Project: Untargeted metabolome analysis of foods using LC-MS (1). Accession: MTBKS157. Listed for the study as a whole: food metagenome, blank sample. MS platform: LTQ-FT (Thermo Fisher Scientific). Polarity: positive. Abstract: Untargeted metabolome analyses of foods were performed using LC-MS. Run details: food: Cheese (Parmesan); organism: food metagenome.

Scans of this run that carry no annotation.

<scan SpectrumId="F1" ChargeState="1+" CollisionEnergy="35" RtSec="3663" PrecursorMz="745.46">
<mz>338.61 406.51 435.43 455.54 503.41 505.28 550.71 625.49 631.08 632.53 655.67 656.50 657.51 669.59 683.61 686.34 687.21 701.10 706.82 725.10 728.52 729.18 731.26 731.95 732.72 735.06 735.85 740.33</mz>
<h>78 197 386 283 371 116 388 300 244 262 838 826 573 237 90 416 198 298 97 94 181 687 201 999 451 547 383 76</h>
</scan>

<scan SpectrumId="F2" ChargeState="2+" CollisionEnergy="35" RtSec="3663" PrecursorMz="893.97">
<mz>496.47 594.40 612.20 613.44 614.39 649.26 680.68 694.10 734.71 739.10 779.46 780.51 781.52 793.50 794.70 831.64 856.59 869.34 874.74 876.30 954.96 988.76 1019.53 1031.93 1065.79 1119.53 1224.40 1247.89</mz>
<h>32 38 36 644 999 66 33 60 76 48 55 670 132 652 182 35 66 32 83 55 31 78 74 33 42 41 51 45</h>
</scan>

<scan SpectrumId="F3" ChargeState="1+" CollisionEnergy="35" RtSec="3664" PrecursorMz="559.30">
<mz>245.46 265.00 281.08 312.98 379.69 409.32 411.85 426.98 429.34 445.41 465.77 468.18 468.95 475.26 497.63 506.49 509.07 511.46 514.72 516.53 518.47 523.07 538.38 541.72 542.43 543.22 543.88 550.98</mz>
<h>334 227 251 170 220 450 303 227 250 291 665 193 559 175 210 219 370 190 443 891 229 479 290 746 999 233 191 901</h>
</scan>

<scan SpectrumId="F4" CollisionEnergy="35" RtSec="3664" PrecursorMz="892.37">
<mz>382.38 405.77 495.48 594.50 612.15 613.25 632.57 633.46 647.20 679.52 693.61 733.70 779.48 792.55 793.62 850.61 856.66 859.57 864.44 874.67</mz>
<h>20 31 52 63 67 54 38 39 25 167 51 66 999 789 26 41 24 49 47 36</h>
</scan>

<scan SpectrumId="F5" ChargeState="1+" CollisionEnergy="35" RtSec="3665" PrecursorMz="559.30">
<mz>293.48 299.34 334.40 335.42 348.39 368.25 389.65 400.40 415.24 416.67 420.12 428.10 432.23 448.55 455.14 460.50 474.87 476.03 495.35 501.38 513.18 515.57 528.90 531.69 541.00 542.19 543.56 550.57</mz>
<h>121 98 76 68 306 97 73 140 182 91 173 89 59 103 134 177 310 58 65 112 103 157 116 62 73 999 195 249</h>
</scan>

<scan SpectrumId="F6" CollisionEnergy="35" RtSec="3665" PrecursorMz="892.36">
<mz>336.11 495.48 499.24 512.90 523.45 569.05 594.45 612.13 613.33 632.74 659.88 661.40 679.44 733.61 760.72 779.37 780.05 792.57 816.58 819.80 822.71 855.49 868.01 874.47 880.59</mz>
<h>59 41 32 48 23 25 36 390 999 34 23 26 50 35 85 481 24 272 25 27 28 61 28 23 49</h>
</scan>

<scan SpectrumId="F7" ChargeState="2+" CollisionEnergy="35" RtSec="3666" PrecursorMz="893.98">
<mz>482.56 499.15 570.14 613.41 614.30 681.40 733.33 734.41 779.74 780.51 781.52 792.81 793.54 794.70 838.58 862.29 877.87 974.63 1002.85 1019.74 1026.26 1071.30 1072.30 1073.41 1263.99 1309.75 1543.85 1776.21</mz>
<h>80 33 80 610 999 100 54 32 147 137 80 44 241 133 57 33 238 93 51 54 84 98 76 47 50 46 52 37</h>
</scan>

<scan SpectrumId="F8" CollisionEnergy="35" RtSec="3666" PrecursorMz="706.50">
<mz>586.38 687.71 692.35 695.20</mz>
<h>183 207 435 999</h>
</scan>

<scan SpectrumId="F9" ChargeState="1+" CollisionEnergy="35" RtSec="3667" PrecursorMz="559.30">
<mz>211.15 281.34 411.32 524.30 527.69 542.65</mz>
<h>261 999 691 372 939 405</h>
</scan>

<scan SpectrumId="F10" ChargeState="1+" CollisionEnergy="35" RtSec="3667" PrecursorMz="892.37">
<mz>481.34 495.30 594.53 612.28 613.25 679.40 693.48 719.40 733.49 745.63 761.58 777.62 779.53 784.92 790.82 792.56 820.51 823.44 843.73 855.24 863.27 867.23 871.15 872.43 874.36 875.43 880.22 883.18</mz>
<h>28 78 51 130 158 124 22 28 101 26 67 26 999 28 23 719 22 27 21 36 80 27 24 34 46 28 29 25</h>
</scan>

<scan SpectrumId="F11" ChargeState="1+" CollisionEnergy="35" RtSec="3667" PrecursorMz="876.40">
<mz>267.53 339.48 520.41 597.39 644.43 647.49 689.52 708.71 739.31 757.61 778.94 807.84 810.29 832.79 840.33 856.96 859.31 863.03 864.51 871.70</mz>
<h>58 82 237 999 73 37 65 59 62 24 40 69 66 62 29 56 82 520 58 67</h>
</scan>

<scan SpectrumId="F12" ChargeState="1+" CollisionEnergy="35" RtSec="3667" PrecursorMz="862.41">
<mz>407.06 411.00 434.22 536.33 537.08 565.20 581.36 582.40 583.28 658.68 665.33 698.73 735.28 747.75 772.43 782.27 791.07 805.20 813.15 818.58 839.41 848.53</mz>
<h>23 21 36 25 23 26 84 327 999 76 21 38 88 30 39 31 39 28 93 26 92 74</h>
</scan>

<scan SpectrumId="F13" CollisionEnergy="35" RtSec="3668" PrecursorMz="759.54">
<mz>405.82 587.91 620.10 642.14 643.71 671.03 689.94 694.29 700.23 710.63 713.50 725.83 727.00 728.01 728.66 729.87 732.35 734.32 736.08 739.16 742.86 743.61 745.17 746.73 747.44 748.54 749.61 750.53</mz>
<h>339 229 149 149 238 268 179 192 232 217 431 999 189 149 155 179 336 471 279 295 136 170 127 535 247 382 172 304</h>
</scan>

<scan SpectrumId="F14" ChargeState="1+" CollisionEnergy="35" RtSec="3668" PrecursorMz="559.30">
<mz>269.12 277.13 281.19 301.26 338.15 367.59 388.49 397.09 401.72 413.27 430.52 443.32 446.61 464.57 489.05 499.23 504.17 512.30 513.37 514.44 524.52 525.23 529.33 530.12 541.49 542.74 550.70 551.94</mz>
<h>228 187 479 189 193 253 533 208 419 276 624 150 558 228 197 535 566 304 645 999 392 416 444 588 684 216 213 531</h>
</scan>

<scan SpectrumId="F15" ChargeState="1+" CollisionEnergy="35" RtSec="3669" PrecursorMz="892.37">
<mz>495.33 496.37 594.52 595.57 613.57 679.50 693.55 733.54 734.63 761.58 762.56 779.49 780.55 792.62 793.70 798.66 846.57 875.40</mz>
<h>74 35 71 23 24 149 30 128 87 50 34 999 511 715 415 26 28 54</h>
</scan>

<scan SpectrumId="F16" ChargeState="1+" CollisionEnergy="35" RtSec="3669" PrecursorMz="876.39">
<mz>483.44 597.35 610.98 680.21 713.61 751.15 776.04 799.76 858.47</mz>
<h>45 999 28 21 43 41 44 20 40</h>
</scan>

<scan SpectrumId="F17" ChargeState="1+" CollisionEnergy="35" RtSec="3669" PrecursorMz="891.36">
<mz>498.26 611.04 612.27 751.28 871.43 872.58 875.58</mz>
<h>30 25 999 23 58 21 20</h>
</scan>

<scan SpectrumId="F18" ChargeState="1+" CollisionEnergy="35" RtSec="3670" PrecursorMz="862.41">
<mz>497.49 566.03 574.33 580.33 581.41 582.41 583.41 595.02 617.22 635.08 648.54 674.33 676.45 701.15 704.77 730.83 737.42 749.10 775.06 790.83 791.59 804.70 807.15 810.83 813.60 818.73 833.59 847.81</mz>
<h>216 161 133 279 569 545 295 367 302 169 165 159 182 141 109 227 124 145 116 209 400 292 607 119 183 297 386 999</h>
</scan>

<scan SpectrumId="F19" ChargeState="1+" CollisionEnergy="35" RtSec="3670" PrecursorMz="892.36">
<mz>382.27 495.20 594.49 613.33 633.16 634.03 679.52 680.51 693.49 733.44 734.55 744.57 761.54 762.58 779.48 780.61 792.57 793.69 794.74 837.57 851.77 854.47 863.38 874.94 875.79</mz>
<h>23 97 33 33 65 23 82 68 21 71 41 27 75 35 999 337 867 321 25 35 43 42 37 90 21</h>
</scan>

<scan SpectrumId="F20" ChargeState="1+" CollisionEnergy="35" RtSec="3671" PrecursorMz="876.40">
<mz>278.63 296.54 406.60 465.32 468.39 518.43 530.35 534.44 559.73 594.56 597.42 651.91 673.48 674.18 736.50 762.48 773.22 774.53 779.57 839.30 848.82 855.20 856.65</mz>
<h>84 64 101 120 251 159 59 155 172 501 999 64 60 191 631 631 214 56 102 83 314 332 474</h>
</scan>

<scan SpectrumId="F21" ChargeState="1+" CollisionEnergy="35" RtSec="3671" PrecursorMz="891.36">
<mz>335.12 612.16 612.78 779.74 784.72 855.06</mz>
<h>39 999 28 43 30 26</h>
</scan>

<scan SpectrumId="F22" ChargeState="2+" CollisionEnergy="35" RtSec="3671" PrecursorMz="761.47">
<mz>406.08 610.02 671.52 682.00 717.40 728.50 735.29 736.18 738.93 742.83 781.43 803.65 810.55 811.67 829.24 840.70 843.67 853.08 855.49 862.69 871.73 873.56 884.32 898.75 920.72 938.68 952.68 985.26</mz>
<h>459 261 170 196 279 888 444 500 552 691 204 254 262 443 609 182 350 326 235 582 174 199 346 342 999 297 190 193</h>
</scan>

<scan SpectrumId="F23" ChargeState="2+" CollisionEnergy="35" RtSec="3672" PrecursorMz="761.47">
<mz>462.55 471.18 473.47 590.56 592.30 600.22 633.47 660.55 704.96 724.60 728.79 744.30 750.90 751.92 812.65 829.72 832.13 838.78 840.45 846.88 945.35 997.03 1062.65 1103.88 1228.27 1406.79 1426.39 1506.43</mz>
<h>111 308 185 199 112 148 159 164 402 120 687 999 273 801 239 204 253 160 667 880 117 346 149 194 195 175 141 215</h>
</scan>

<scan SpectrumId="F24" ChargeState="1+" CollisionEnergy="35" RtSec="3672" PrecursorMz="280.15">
<mz>120.05 166.06 234.11 261.99</mz>
<h>28 524 999 595</h>
</scan>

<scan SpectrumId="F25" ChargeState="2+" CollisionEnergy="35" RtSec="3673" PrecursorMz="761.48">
<mz>393.33 405.93 485.56 520.37 532.91 536.75 582.47 616.50 634.28 664.35 692.94 704.59 732.40 733.96 736.99 776.28 781.18 789.04 809.61 810.32 814.07 826.99 830.77 832.33 838.77 855.39 862.80 1033.09</mz>
<h>122 233 104 115 234 156 181 99 92 79 156 250 356 850 410 462 448 395 81 151 480 502 228 86 370 999 482 128</h>
</scan>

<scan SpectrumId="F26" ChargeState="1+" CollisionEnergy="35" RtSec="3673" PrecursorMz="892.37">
<mz>382.30 495.41 594.48 595.41 613.21 614.55 632.57 679.48 680.62 693.43 733.42 734.49 761.54 779.50 780.51 792.56 793.71 870.68 874.55 875.44 877.19</mz>
<h>44 111 32 36 33 32 69 191 103 36 126 36 60 999 454 677 333 29 50 52 53</h>
</scan>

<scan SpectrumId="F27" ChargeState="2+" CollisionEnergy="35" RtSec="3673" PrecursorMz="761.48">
<mz>473.29 572.33 630.65 634.36 696.06 703.71 738.64 742.33 744.40 745.49 752.60 812.75 823.57 827.06 829.98 832.23 842.20 844.76 851.32 852.78 867.83 870.95 885.37 889.81 950.65 1049.29 1049.90 1219.54</mz>
<h>443 250 145 204 134 167 214 583 302 160 672 358 607 300 192 335 385 161 191 373 203 133 143 198 389 920 999 159</h>
</scan>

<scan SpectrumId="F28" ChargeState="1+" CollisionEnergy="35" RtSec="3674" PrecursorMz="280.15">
<mz>119.98 165.98 234.04 262.01</mz>
<h>33 515 999 642</h>
</scan>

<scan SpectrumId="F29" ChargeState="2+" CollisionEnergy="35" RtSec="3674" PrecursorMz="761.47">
<mz>472.99 554.68 572.03 622.20 634.02 696.07 705.86 720.20 727.82 735.51 745.01 749.37 752.67 767.67 828.23 851.64 860.54 909.42 931.49 966.05 978.77 985.53 998.43 1022.90 1039.16 1049.63 1086.80 1094.33</mz>
<h>153 114 137 194 93 267 91 199 831 105 391 155 280 426 124 95 264 218 143 249 253 397 248 121 184 999 113 95</h>
</scan>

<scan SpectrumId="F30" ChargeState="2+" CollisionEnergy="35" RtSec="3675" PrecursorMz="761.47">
<mz>361.05 405.84 473.31 552.66 622.40 629.06 646.60 695.89 739.45 743.42 746.92 747.65 748.60 752.53 842.18 851.59 860.05 862.06 863.06 868.67 871.46 883.20 892.85 949.14 950.42 1019.43 1042.30 1049.72</mz>
<h>60 116 418 75 86 94 82 120 67 52 105 168 155 157 570 63 77 78 212 133 102 103 91 74 73 86 111 999</h>
</scan>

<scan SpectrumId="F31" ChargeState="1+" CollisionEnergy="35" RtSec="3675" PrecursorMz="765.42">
<mz>495.39 505.37 606.46 652.43 653.43</mz>
<h>75 52 86 999 55</h>
</scan>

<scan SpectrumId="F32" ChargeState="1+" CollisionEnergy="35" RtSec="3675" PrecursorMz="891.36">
<mz>335.25 498.23 512.25 612.25 634.71 769.75 785.94 813.33 878.26</mz>
<h>38 52 23 999 21 35 30 27 27</h>
</scan>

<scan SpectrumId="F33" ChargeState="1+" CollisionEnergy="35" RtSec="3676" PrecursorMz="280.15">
<mz>120.06 166.10 234.06 262.01</mz>
<h>29 481 999 629</h>
</scan>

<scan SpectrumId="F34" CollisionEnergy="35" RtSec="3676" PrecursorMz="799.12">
<mz>405.83 710.18 733.47 734.29 739.04 759.38 769.04 777.96 781.70 785.23 788.15</mz>
<h>371 350 416 443 338 500 514 286 488 999 644</h>
</scan>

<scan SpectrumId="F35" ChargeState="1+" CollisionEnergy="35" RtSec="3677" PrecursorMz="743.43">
<mz>379.49 437.95 464.13 483.53 516.40 520.09 565.27 573.47 583.07 585.86 612.10 616.69 620.65 626.83 646.98 659.71 677.59 691.48 696.45 697.60 698.82 701.95 705.62 708.99 719.98 725.68 730.31 732.32</mz>
<h>82 96 203 60 145 205 92 270 180 198 80 259 542 135 139 188 104 170 452 99 73 265 427 204 419 338 999 345</h>
</scan>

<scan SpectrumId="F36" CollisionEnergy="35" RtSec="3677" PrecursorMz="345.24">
<mz>186.00 200.04 214.03 228.05 327.25</mz>
<h>61 45 591 999 128</h>
</scan>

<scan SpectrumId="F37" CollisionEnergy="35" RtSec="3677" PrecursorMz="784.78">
<mz>668.12 718.40 745.41 752.76 771.31 774.08</mz>
<h>479 482 551 608 999 528</h>
</scan>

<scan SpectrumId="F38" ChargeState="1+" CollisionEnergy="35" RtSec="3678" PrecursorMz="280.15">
<mz>119.94 166.05 167.08 234.22 235.16 262.00 263.00</mz>
<h>24 405 339 499 999 246 777</h>
</scan>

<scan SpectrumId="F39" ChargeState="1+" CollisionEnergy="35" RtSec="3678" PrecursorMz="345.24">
<mz>132.02 186.14 200.05 214.03 228.05 275.43 281.45 285.28 299.14 301.33 309.09 326.36 327.19 330.42</mz>
<h>27 69 173 545 999 46 29 30 21 22 78 71 147 34</h>
</scan>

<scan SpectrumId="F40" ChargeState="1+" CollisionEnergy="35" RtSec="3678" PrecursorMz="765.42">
<mz>495.41 505.42 594.40 606.55 634.40 652.46 653.43</mz>
<h>49 52 22 60 28 999 56</h>
</scan>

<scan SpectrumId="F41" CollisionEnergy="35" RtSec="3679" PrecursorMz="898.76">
<mz>810.11 810.73 811.53 835.42 837.14 840.20 846.06 864.88 869.41 878.73 881.19 883.44 887.85</mz>
<h>471 959 645 337 247 272 465 321 261 262 999 345 384</h>
</scan>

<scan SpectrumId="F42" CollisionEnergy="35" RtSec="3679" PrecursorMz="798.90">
<mz>406.02 745.85 762.88 770.08 771.20 773.12 778.84 781.58 783.88 786.47 788.50</mz>
<h>715 451 393 558 452 429 570 999 409 380 427</h>
</scan>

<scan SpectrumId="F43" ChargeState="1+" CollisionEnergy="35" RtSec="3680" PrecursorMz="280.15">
<mz>120.00 166.05 167.12 234.09 235.06 262.11 263.04</mz>
<h>25 441 300 463 999 363 647</h>
</scan>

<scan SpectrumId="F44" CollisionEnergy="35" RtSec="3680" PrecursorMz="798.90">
<mz>406.09 659.33 725.33 728.39 734.60 779.14 783.66 785.47</mz>
<h>389 357 304 638 215 249 447 999</h>
</scan>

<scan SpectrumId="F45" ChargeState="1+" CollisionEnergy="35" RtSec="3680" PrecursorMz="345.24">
<mz>186.11 200.05 214.07 227.98 288.37 326.63 327.29</mz>
<h>85 80 458 999 24 50 112</h>
</scan>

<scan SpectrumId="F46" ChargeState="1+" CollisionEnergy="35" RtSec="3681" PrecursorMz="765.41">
<mz>495.41 505.45 606.53 634.39 652.47 653.47</mz>
<h>74 42 56 31 999 35</h>
</scan>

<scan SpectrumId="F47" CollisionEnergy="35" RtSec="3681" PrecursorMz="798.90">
<mz>406.08 735.84 745.65 762.18 766.86 769.15 779.37 782.90 785.72 788.57</mz>
<h>691 545 441 385 356 685 999 500 819 649</h>
</scan>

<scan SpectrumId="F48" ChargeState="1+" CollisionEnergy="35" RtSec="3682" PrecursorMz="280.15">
<mz>120.04 166.02 167.10 234.15 235.13 262.06 263.10</mz>
<h>35 369 346 429 999 218 786</h>
</scan>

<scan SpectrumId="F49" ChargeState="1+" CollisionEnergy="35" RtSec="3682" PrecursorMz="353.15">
<mz>166.11 292.24 307.13 335.18</mz>
<h>44 25 296 999</h>
</scan>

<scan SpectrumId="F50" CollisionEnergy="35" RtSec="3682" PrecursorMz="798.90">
<mz>405.81 667.64 683.10 701.73 711.12 713.54 733.42 735.94 739.20 745.47 748.80 750.15 752.74 760.20 762.69 763.40 765.77 769.16 770.13 774.49 778.28 779.07 780.69 781.44 783.70 784.78 785.47 788.70</mz>
<h>303 216 158 291 274 348 156 176 151 325 195 214 273 196 333 159 161 261 152 206 220 437 492 999 420 305 473 478</h>
</scan>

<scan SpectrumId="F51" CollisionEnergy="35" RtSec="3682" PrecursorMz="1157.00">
<mz>623.53 740.96 787.51 794.68 843.49 877.35 894.68 920.39 1007.47 1041.57 1066.15 1083.88 1111.61</mz>
<h>147 147 240 445 66 304 370 646 223 72 360 999 856</h>
</scan>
